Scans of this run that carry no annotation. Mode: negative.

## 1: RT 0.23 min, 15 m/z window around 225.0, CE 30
196.94 (1000) 178.93 (295) 192.93 (133) 210.90 (124) 146.96 (122) 204.95 (118) 164.94 (109) 198.94 (108) 118.97 (93) 194.93 (89) 168.95 (85) 152.93 (73) 176.96 (67) 224.94 (63) 224.91 (62) 102.99 (58) 182.95 (57) 220.93 (49) 197.94 (45) 190.92 (41) 200.93 (39) 222.93 (38) 213.89 (38) 166.93 (37) 94.98 (37) 138.96 (37) 218.91 (36) 212.90 (35)

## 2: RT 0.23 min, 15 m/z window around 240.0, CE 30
204.95 (1000) 102.99 (904) 194.93 (875) 176.96 (722) 212.94 (711) 206.95 (602) 118.97 (506) 130.98 (473) 178.95 (436) 192.93 (420) 116.93 (395) 194.91 (384) 146.96 (373) 110.93 (364) 196.94 (352) 214.91 (324) 216.91 (316) 196.93 (313) 233.15 (306) 234.92 (302) 195.93 (297) 140.10 (297) 228.87 (296) 66.90 (294) 174.96 (287) 72.72 (278) 131.49 (268) 218.97 (267)

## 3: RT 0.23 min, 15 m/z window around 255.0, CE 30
146.96 (1000) 118.96 (656) 210.90 (589) 232.95 (539) 174.96 (512) 220.93 (424) 204.95 (413) 192.93 (410) 102.99 (396) 214.93 (330) 130.98 (324) 255.23 (308) 238.90 (221) 164.94 (198) 212.90 (187) 120.96 (163) 224.90 (157) 228.91 (140) 246.91 (138) 230.86 (122) 80.66 (120) 93.88 (104) 57.30 (97) 62.66 (94)

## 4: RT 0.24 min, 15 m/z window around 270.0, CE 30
146.96 (1000) 174.96 (579) 118.96 (358) 248.92 (241) 220.93 (139) 80.92 (99) 126.47 (90) 68.29 (90) 85.91 (87) 103.93 (85) 75.09 (80) 134.10 (78)

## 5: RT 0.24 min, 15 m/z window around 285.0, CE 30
174.95 (1000) 146.96 (912) 130.98 (533) 118.96 (349) 262.94 (313) 224.92 (303) 214.93 (300) 147.20 (237) 132.98 (230) 125.67 (226) 242.70 (221) 101.63 (214) 131.98 (212) 126.05 (211) 144.48 (208) 87.62 (206) 99.57 (204) 109.93 (194) 69.22 (188)

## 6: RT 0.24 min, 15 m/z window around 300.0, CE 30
146.96 (1000) 174.95 (569) 118.96 (228) 214.93 (150) 168.93 (149) 251.31 (114) 125.37 (111) 101.05 (107) 124.49 (99) 69.76 (94) 129.17 (91) 69.66 (86)

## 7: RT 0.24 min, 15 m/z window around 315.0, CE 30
249.23 (1000) 146.96 (975) 142.68 (963) 263.06 (914) 143.81 (907) 113.81 (808) 60.57 (767) 62.55 (747) 56.65 (706) 54.53 (684) 53.28 (666) 53.99 (651)

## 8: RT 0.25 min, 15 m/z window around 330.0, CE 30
91.76 (1000) 319.17 (925) 86.62 (770) 74.43 (697) 255.77 (690) 51.61 (649) 102.12 (628) 55.72 (551)

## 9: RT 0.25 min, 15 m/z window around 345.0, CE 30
282.93 (1000) 78.96 (936) 113.67 (931) 126.29 (882) 167.82 (839) 258.93 (835) 311.74 (788) 171.62 (774) 75.18 (758) 131.07 (748) 120.52 (727) 278.55 (717) 195.76 (700) 66.00 (689) 70.59 (679) 83.51 (668)

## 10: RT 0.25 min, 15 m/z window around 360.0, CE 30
95.17 (1000) 105.28 (795) 196.88 (734) 323.08 (730) 120.38 (724) 105.33 (686) 89.09 (685) 163.07 (671) 181.00 (669) 82.34 (647) 62.61 (642) 68.23 (626) 86.45 (619) 71.96 (613) 82.53 (599) 69.25 (588)

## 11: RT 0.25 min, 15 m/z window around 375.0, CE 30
78.96 (1000) 230.17 (959) 280.69 (882) 67.55 (771) 56.85 (756) 73.82 (753)

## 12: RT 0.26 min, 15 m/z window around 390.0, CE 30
69.94 (1000) 139.12 (936) 91.76 (860) 57.59 (844) 66.95 (839) 74.99 (833) 94.58 (783) 136.58 (779) 52.47 (662)

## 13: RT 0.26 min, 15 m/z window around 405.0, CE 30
91.76 (1000) 194.04 (594) 267.91 (591) 84.03 (535) 132.63 (510) 68.90 (439)

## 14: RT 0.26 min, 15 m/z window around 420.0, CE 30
325.07 (1000) 111.64 (902) 66.48 (848) 140.77 (803) 62.61 (742) 77.19 (739) 84.03 (730) 81.91 (695) 66.10 (649)

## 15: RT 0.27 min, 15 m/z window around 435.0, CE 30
91.76 (1000) 182.71 (571) 364.17 (530) 252.22 (506) 204.63 (493) 102.10 (487) 70.36 (411)

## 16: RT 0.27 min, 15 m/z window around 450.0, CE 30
382.64 (1000) 74.92 (883) 107.57 (806) 103.34 (759) 69.48 (701) 64.44 (696) 87.70 (656)

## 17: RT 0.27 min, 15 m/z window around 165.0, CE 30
130.98 (1000) 102.99 (747) 154.95 (382) 90.97 (364) 132.98 (354) 116.93 (282) 118.96 (278) 152.97 (250) 68.99 (223) 104.99 (200) 136.93 (172) 150.94 (142) 164.94 (130) 162.89 (121) 131.98 (121) 94.98 (106) 103.99 (104) 146.96 (103) 134.96 (102) 148.96 (87) 74.99 (78) 136.98 (70) 121.03 (66) 138.93 (58) 152.01 (57) 162.95 (55) 92.97 (54) 153.97 (53)

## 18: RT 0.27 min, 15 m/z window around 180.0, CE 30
146.96 (1000) 118.96 (610) 154.95 (412) 168.95 (110) 174.95 (85) 178.93 (83) 90.97 (63) 148.96 (56) 150.94 (52) 172.96 (52) 164.94 (45) 156.94 (43) 155.95 (42) 76.97 (30) 134.99 (29) 147.96 (22) 152.97 (22) 150.96 (21) 154.97 (21) 74.99 (21) 108.94 (20) 78.96 (19) 176.96 (18) 168.96 (17) 91.00 (17) 178.95 (13) 170.94 (12) 162.96 (11)

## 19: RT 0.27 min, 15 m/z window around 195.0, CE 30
164.94 (1000) 170.94 (389) 190.92 (353) 118.97 (346) 178.93 (310) 90.97 (263) 168.95 (244) 182.95 (240) 172.93 (227) 74.99 (211) 194.90 (209) 166.93 (207) 160.98 (191) 154.96 (180) 126.90 (180) 152.97 (168) 150.94 (164) 194.95 (157) 148.96 (156) 138.96 (149) 182.91 (147) 184.90 (128) 162.98 (119) 125.10 (118) 92.07 (110) 92.97 (104) 83.84 (99) 69.56 (98)

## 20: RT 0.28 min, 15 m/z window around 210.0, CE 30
180.96 (1000) 176.96 (198) 152.97 (197) 182.96 (170) 181.97 (137) 134.96 (134) 162.95 (103) 118.96 (102) 194.93 (85) 148.96 (85) 178.95 (77) 208.96 (60) 102.99 (47) 164.94 (46) 207.01 (44) 208.93 (44) 74.99 (43) 188.97 (40) 204.95 (39) 192.93 (38) 153.97 (38) 154.97 (38) 144.01 (38) 186.91 (37) 168.90 (35) 90.97 (33) 196.92 (31) 136.97 (30)

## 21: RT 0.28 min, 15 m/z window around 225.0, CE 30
196.94 (1000) 178.93 (325) 192.93 (226) 204.95 (153) 118.96 (146) 224.91 (106) 176.96 (105) 168.95 (101) 146.96 (100) 164.94 (100) 197.94 (97) 210.90 (92) 194.93 (87) 224.94 (66) 198.94 (62) 150.94 (62) 182.95 (60) 222.93 (59) 212.90 (50) 190.92 (47) 90.97 (44) 220.93 (41) 102.99 (39) 120.96 (36) 166.94 (35) 152.93 (34) 190.97 (34) 138.96 (34)

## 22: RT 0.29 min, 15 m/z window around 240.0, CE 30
204.95 (1000) 206.95 (830) 146.96 (826) 176.96 (826) 130.98 (823) 194.93 (724) 102.99 (574) 212.94 (571) 178.95 (468) 118.96 (464) 116.93 (375) 224.91 (373) 205.95 (365) 196.93 (344) 90.97 (333) 174.95 (322) 196.94 (321) 192.93 (304) 226.94 (302) 201.28 (283) 81.79 (239) 66.78 (227)

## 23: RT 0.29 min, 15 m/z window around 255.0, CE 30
146.96 (1000) 232.95 (513) 174.95 (492) 210.90 (480) 118.96 (436) 130.98 (416) 220.93 (392) 102.99 (333) 255.23 (331) 204.95 (254) 192.93 (229) 214.93 (178) 238.90 (170) 252.90 (162) 250.92 (150) 248.92 (139) 224.90 (130) 176.96 (129) 190.92 (127) 240.89 (122) 180.97 (118) 91.76 (114) 117.63 (106) 104.98 (99) 137.46 (93) 85.81 (92) 91.23 (91) 118.65 (90)

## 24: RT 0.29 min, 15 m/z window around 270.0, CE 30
146.96 (1000) 174.95 (662) 118.97 (332) 248.92 (225) 220.93 (158) 192.93 (108) 234.94 (86) 151.96 (83) 240.94 (82) 158.98 (74) 77.02 (66) 51.42 (57) 51.80 (53) 53.00 (52)

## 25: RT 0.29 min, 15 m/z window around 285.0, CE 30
146.96 (1000) 174.96 (916) 130.98 (672) 118.96 (261) 162.83 (210) 236.91 (208) 158.98 (204) 278.92 (200) 72.35 (181) 113.17 (175) 79.99 (170) 136.95 (166)

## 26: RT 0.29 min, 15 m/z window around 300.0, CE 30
146.96 (1000) 174.95 (751) 278.92 (202) 91.76 (180) 118.96 (178) 121.40 (121) 143.59 (118) 93.82 (117) 141.16 (117) 193.70 (114) 135.62 (109) 84.91 (108) 93.81 (108) 77.19 (104) 53.24 (94) 50.14 (94)

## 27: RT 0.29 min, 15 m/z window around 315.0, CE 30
91.76 (1000) 284.15 (855) 280.99 (852) 239.26 (828) 70.77 (826) 113.57 (797) 173.14 (756) 80.96 (710) 89.54 (640) 56.90 (598)

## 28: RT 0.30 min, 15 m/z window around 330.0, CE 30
278.92 (1000) 58.26 (597) 239.47 (537) 268.30 (497) 212.59 (480) 69.39 (461) 87.47 (445) 79.76 (435) 161.36 (433) 84.78 (426) 57.93 (379) 53.23 (364)

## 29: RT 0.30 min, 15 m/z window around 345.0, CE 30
191.28 (1000) 83.23 (955) 90.85 (948) 103.93 (948) 134.15 (926) 72.11 (894) 122.91 (883) 87.51 (833) 80.01 (813) 54.71 (798) 74.30 (776) 69.16 (752) 54.64 (699) 51.58 (637)

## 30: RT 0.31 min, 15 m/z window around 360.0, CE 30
81.65 (1000) 131.30 (881) 70.39 (803) 53.94 (738) 60.38 (738) 54.82 (733) 56.35 (694)

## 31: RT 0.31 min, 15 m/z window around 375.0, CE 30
210.89 (1000) 177.87 (879) 170.33 (848) 308.31 (821) 191.25 (749) 185.59 (745) 131.15 (744) 189.24 (739) 82.83 (731) 79.61 (721) 227.11 (721) 116.22 (705) 51.09 (670)

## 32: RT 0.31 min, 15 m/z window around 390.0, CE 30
229.19 (1000) 91.76 (976) 57.35 (971) 213.89 (964) 85.91 (938) 182.63 (936) 133.40 (844) 178.22 (821) 67.90 (798) 50.12 (793) 66.16 (752)

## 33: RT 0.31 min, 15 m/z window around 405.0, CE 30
370.88 (1000) 237.25 (994) 142.40 (993) 95.33 (975) 52.84 (969) 128.59 (923) 132.54 (897) 152.30 (879) 51.86 (788) 50.51 (717)

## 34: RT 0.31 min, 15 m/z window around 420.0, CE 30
120.30 (1000) 407.13 (946) 248.12 (881) 371.00 (849) 141.01 (815) 74.17 (803) 67.23 (773) 125.69 (747)

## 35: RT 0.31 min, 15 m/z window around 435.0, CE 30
121.42 (1000) 93.42 (933) 101.90 (906) 68.64 (903) 228.62 (872) 71.13 (863) 234.67 (848) 98.93 (840) 251.45 (831) 128.49 (818) 169.08 (801) 62.46 (702) 55.00 (698)

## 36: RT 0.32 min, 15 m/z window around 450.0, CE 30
78.96 (1000) 241.01 (510) 96.97 (296) 386.43 (282) 318.59 (268) 268.41 (263) 63.97 (261) 128.79 (260) 51.71 (249) 67.07 (219) 50.95 (201) 54.12 (185)

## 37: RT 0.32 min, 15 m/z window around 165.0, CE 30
130.98 (1000) 102.99 (988) 154.95 (523) 90.97 (458) 132.98 (380) 118.96 (320) 116.93 (301) 152.97 (265) 68.99 (235) 104.99 (234) 131.98 (177) 144.98 (164) 150.94 (159) 134.96 (158) 103.99 (138) 164.94 (135) 136.93 (135) 121.03 (124) 74.99 (116) 162.89 (111) 148.96 (102) 146.96 (94) 136.97 (90) 138.93 (86) 94.98 (69) 76.97 (62) 160.89 (59) 142.92 (57)

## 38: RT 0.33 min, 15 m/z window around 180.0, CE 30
146.96 (1000) 118.96 (574) 154.95 (427) 58.03 (259) 88.04 (159) 127.05 (148) 145.06 (141) 125.07 (139) 168.95 (111) 155.04 (96) 174.95 (91) 178.93 (88) 150.94 (65) 90.97 (65) 148.96 (64) 172.96 (53) 164.94 (51) 155.95 (49) 156.94 (49) 114.02 (45) 176.96 (43) 134.99 (42) 169.06 (41) 150.95 (40) 96.01 (34) 70.03 (32) 109.04 (31) 129.00 (29)

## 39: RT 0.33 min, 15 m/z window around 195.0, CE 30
172.98 (1000) 164.94 (934) 144.98 (897) 178.93 (407) 90.97 (404) 118.97 (389) 194.91 (353) 102.05 (353) 128.03 (309) 168.95 (250) 170.94 (241) 150.94 (223) 190.92 (218) 154.96 (215) 160.98 (205) 166.93 (193) 135.04 (167) 180.96 (151) 172.93 (149) 127.11 (143) 170.96 (137) 103.12 (136) 176.93 (131) 58.03 (128) 148.96 (124) 128.82 (120) 59.01 (106) 66.71 (102)

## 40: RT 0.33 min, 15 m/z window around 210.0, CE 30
180.96 (1000) 182.96 (193) 181.97 (186) 176.96 (173) 152.97 (164) 134.96 (108) 162.95 (98) 178.95 (83) 194.93 (73) 208.96 (68) 204.95 (66) 118.96 (65) 148.96 (64) 74.99 (63) 196.92 (53) 146.96 (49) 207.01 (49) 164.94 (33) 153.97 (33) 139.86 (30) 196.94 (28) 78.96 (28) 141.93 (28) 91.76 (27) 138.97 (27) 128.98 (25) 51.53 (21)

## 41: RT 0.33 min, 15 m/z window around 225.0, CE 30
196.94 (1000) 178.93 (277) 118.96 (175) 192.93 (163) 164.94 (117) 210.90 (109) 204.95 (95) 129.00 (89) 168.95 (86) 224.91 (86) 224.94 (76) 146.96 (70) 176.96 (68) 194.93 (67) 150.94 (67) 94.98 (65) 197.94 (63) 102.99 (62) 218.91 (56) 198.94 (45) 222.93 (45) 130.98 (43) 190.92 (42) 90.97 (41) 212.90 (38) 138.96 (38) 71.01 (36) 148.96 (31)

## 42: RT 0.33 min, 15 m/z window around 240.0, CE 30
204.95 (1000) 102.99 (902) 144.98 (891) 198.96 (693) 194.93 (613) 172.98 (599) 130.98 (579) 164.94 (532) 216.97 (531) 176.96 (477) 118.96 (468) 210.90 (438) 206.95 (395) 78.96 (394) 71.01 (370) 228.87 (356) 224.90 (349) 146.96 (328) 90.97 (309) 79.96 (307) 136.93 (285) 214.93 (280) 87.01 (279) 97.88 (271) 170.96 (270) 91.76 (264) 85.96 (260) 131.54 (255)

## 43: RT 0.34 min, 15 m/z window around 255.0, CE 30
146.96 (1000) 102.99 (482) 220.93 (461) 232.95 (439) 130.98 (426) 255.23 (423) 118.96 (382) 174.96 (300) 219.85 (281) 204.95 (265) 197.97 (254) 192.93 (240) 127.97 (233) 164.94 (203) 239.00 (188) 221.84 (182) 238.90 (171) 210.90 (165) 242.99 (162) 186.01 (159) 183.06 (158) 91.76 (146) 239.98 (144) 171.99 (135) 237.04 (119) 173.97 (117) 211.00 (110) 224.90 (108)

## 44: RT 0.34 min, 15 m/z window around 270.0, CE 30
146.96 (1000) 174.95 (654) 118.96 (436) 248.92 (292) 220.93 (205) 192.93 (192) 199.99 (172) 211.99 (167) 253.01 (147) 212.99 (125) 225.02 (122) 182.91 (114) 183.99 (110) 144.98 (109) 95.66 (103) 129.58 (102) 129.55 (99) 231.00 (99) 136.93 (98) 88.10 (96) 108.31 (95) 75.11 (94) 53.21 (86) 63.05 (78) 56.44 (76)

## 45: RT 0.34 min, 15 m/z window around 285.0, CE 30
78.96 (1000) 96.97 (346) 241.01 (319) 111.02 (294) 146.96 (280) 174.96 (196) 130.98 (184) 158.92 (137) 158.98 (88) 65.28 (74) 129.00 (73) 133.33 (71) 222.93 (70) 85.80 (68) 95.61 (65) 60.78 (65) 191.67 (65) 73.51 (61) 59.45 (53)

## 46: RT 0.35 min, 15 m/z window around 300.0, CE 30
146.96 (1000) 174.95 (772) 257.01 (392) 239.00 (368) 197.97 (328) 173.97 (266) 261.00 (216) 118.96 (215) 280.86 (199) 256.09 (172) 143.04 (168) 163.66 (168) 99.19 (162) 99.15 (159) 154.64 (158) 144.98 (152) 127.96 (142) 150.99 (138) 83.75 (138) 56.68 (130) 56.81 (126) 69.80 (125)

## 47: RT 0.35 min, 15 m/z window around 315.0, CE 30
253.01 (1000) 271.02 (694) 225.02 (633) 211.99 (511) 259.27 (447) 199.99 (436) 147.50 (429) 115.43 (401) 71.68 (388) 230.36 (375) 147.51 (356) 51.58 (315)

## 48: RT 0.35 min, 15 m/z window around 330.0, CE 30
144.98 (1000) 161.52 (887) 146.87 (757) 256.90 (709) 170.96 (691) 183.60 (678) 70.27 (606) 230.76 (571) 58.87 (571) 191.53 (521) 81.69 (505) 190.30 (476) 69.11 (441)

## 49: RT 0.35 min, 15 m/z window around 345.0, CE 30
314.56 (1000) 84.95 (974) 89.06 (953) 144.87 (941) 222.47 (926) 167.15 (885) 74.48 (834) 78.96 (830) 52.77 (693)

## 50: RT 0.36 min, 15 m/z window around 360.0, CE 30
144.87 (1000) 128.90 (737) 146.87 (621) 126.53 (554) 198.69 (554) 325.50 (510) 194.08 (496) 257.84 (489) 87.96 (475) 87.82 (472) 65.97 (460) 81.41 (455) 70.13 (434) 59.99 (430) 76.52 (429) 52.77 (406)

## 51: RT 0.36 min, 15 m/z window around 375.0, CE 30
144.87 (1000) 91.76 (715) 95.51 (375) 112.29 (373) 146.87 (373) 185.28 (364) 71.01 (344) 73.51 (337) 177.72 (326) 132.36 (323) 131.35 (321) 96.25 (319) 56.78 (283)

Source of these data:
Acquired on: Thermo Q Exactive Orbitrap
Study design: Affinity purification of His-tagged E. coli essential enzymes and transcription factors overexpressed in E. coli, followed by LC-MS of co-purified endogenous small molecule ligands. Each bait protein was pulled down from cells grown in terrific broth, with standard mixes run for compound identification.
Run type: standard
Material: small molecule standard mixes
Method: negative ion mode, C18 reversed phase
Run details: chromatography: Reversed phase; Thermo Hypersil GOLD aQ C18 (100 x 2.1mm,1.9um); pulldowngroup: standards
Dataset: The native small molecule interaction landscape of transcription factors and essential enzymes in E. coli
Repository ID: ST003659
